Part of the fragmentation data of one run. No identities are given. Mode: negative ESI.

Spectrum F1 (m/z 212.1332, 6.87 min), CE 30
92.049:29 136.043:21 141.000:29 146.096:42 148.112:100 156.011:21

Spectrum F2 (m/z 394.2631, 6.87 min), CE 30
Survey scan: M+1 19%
111.989:76 193.111:100 200.961:76 285.050:90

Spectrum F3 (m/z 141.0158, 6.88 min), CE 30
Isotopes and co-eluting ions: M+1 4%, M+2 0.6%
76.335:46 141.019:100

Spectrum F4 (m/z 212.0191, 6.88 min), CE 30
92.049:29 134.027:5 136.043:20 141.000:30 146.096:45 148.112:100 156.011:21

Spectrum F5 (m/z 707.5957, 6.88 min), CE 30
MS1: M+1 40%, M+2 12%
86.983:55 340.804:52 475.372:56 629.527:100 647.526:90

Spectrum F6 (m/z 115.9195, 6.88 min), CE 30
89.013:46 99.925:10 115.920:100

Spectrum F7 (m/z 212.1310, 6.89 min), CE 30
92.049:32 136.043:22 141.000:30 146.096:43 148.112:100 156.011:20

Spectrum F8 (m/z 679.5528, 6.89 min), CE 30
103.915:20 158.962:19 355.334:20 376.421:19 513.528:21 619.016:23 619.586:100 638.940:18

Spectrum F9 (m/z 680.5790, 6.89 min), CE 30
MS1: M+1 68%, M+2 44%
273.893:100 298.249:80 567.245:84

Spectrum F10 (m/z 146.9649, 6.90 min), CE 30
76.059:79 77.958:81 78.925:91 83.960:75 86.998:100 87.010:89 88.091:76 89.908:91 91.949:87 92.901:74 97.880:77 107.126:74 108.922:83 121.062:82 128.066:88 129.151:89 133.910:92 141.126:73 144.967:74

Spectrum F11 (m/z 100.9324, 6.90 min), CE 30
89.037:1 100.932:100

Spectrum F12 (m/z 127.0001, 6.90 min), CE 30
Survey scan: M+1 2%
90.669:100

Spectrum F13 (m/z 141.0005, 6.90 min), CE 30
80.045:100 116.050:99

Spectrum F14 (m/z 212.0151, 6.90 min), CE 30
92.049:30 134.027:6 136.043:25 141.000:34 146.097:46 148.112:100 156.012:22

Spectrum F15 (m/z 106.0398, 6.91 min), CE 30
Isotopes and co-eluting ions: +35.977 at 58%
104.288:3 106.040:100

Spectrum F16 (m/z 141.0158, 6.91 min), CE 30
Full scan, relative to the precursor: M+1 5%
84.541:64 102.005:57 141.019:100

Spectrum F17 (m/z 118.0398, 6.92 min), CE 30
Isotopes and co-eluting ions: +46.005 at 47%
73.106:11 91.029:63 100.925:20 118.040:100

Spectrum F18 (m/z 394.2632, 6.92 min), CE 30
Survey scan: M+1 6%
88.774:39 168.067:34 177.701:47 217.528:100 282.624:38 341.123:37

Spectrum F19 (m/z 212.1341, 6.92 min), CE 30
92.049:30 136.043:22 141.000:34 146.097:42 148.112:100 156.011:22

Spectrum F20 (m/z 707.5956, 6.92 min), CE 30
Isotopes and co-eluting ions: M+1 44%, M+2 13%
102.711:26 115.165:26 193.382:23 217.529:100 236.555:27

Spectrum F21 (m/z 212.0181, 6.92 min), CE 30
92.049:29 134.027:6 136.043:22 141.001:28 146.097:46 148.112:100 156.012:20

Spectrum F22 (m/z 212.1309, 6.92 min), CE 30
92.049:30 136.043:23 141.000:33 146.096:44 148.112:100 156.011:21

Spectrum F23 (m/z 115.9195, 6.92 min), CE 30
89.013:59 92.007:9 115.920:100

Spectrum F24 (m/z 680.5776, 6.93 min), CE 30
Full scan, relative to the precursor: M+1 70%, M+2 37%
71.967:49 73.918:55 75.019:47 113.019:52 589.829:63 620.590:100 637.988:59

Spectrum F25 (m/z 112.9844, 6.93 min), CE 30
79.093:100 81.078:91 88.031:84 89.998:81 99.996:85 101.870:83

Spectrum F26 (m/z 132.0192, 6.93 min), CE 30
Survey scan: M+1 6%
77.014:74 91.029:100 91.063:17 104.067:19 128.166:18

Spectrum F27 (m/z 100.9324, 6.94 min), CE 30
93.081:1 100.932:100

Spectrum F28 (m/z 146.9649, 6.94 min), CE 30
88.924:96 99.199:100

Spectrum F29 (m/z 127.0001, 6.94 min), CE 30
71.856:93 78.592:100

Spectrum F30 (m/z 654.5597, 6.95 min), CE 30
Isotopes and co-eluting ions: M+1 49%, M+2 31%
88.878:15 90.515:13 122.994:14 187.546:14 207.401:16 215.623:100 304.246:15

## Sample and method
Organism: Homo sapiens
Acquired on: Thermo Q Exactive HF hybrid Orbitrap
Treatment: fatty acid supplementation
Mass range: lowmz
Material: iPSC-derived cardiomyocytes
Genotype: HADHA mutant
Method: reversed phase C18, negative mode
Time: 6 days
Project: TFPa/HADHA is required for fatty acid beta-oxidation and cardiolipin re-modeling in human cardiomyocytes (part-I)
